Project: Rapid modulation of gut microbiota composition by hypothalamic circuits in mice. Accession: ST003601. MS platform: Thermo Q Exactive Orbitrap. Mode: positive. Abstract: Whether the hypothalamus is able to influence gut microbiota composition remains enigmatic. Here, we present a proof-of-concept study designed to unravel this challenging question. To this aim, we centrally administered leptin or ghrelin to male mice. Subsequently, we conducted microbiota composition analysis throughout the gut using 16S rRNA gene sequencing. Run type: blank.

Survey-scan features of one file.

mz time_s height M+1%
183.982 383 1.7e4 -
375.786 383 1.7e4 -
256.154 386 7.6e4 -
89.507 386 5.1e4 -
195.145 386 4.5e4 -
200.972 386 2.7e4 -
212.164 386 2.6e4 -
136.022 386 2.3e4 -
142.939 386 2.0e4 -
273.167 386 1.3e4 -
157.006 390 2.3e4 -
172.133 393 1.9e5 -
96.057 393 6.4e4 -
207.859 393 3.8e4 -
254.175 393 3.4e4 -
213.936 393 2.9e4 -
180.067 393 1.9e4 -
156.077 393 1.8e4 -
200.979 393 1.7e4 -
201.976 396 1.4e5 -
217.105 396 1.0e5 -
83.050 396 6.9e4 -
211.952 396 6.7e4 -
179.154 396 6.3e4 -
218.892 396 3.7e4 -
215.933 396 2.7e4 -
252.978 396 2.6e4 -
133.079 396 2.4e4 -
267.978 396 2.1e4 -
83.041 399 4.2e5 -
83.081 399 3.0e5 -
223.988 399 2.3e5 -
136.062 399 1.8e5 -
227.956 399 1.5e5 -
533.326 399 1.5e5 -
183.989 399 9.1e4 -
82.053 399 8.2e4 -
83.071 399 6.8e4 -
203.971 399 5.3e4 -
299.183 399 5.2e4 -
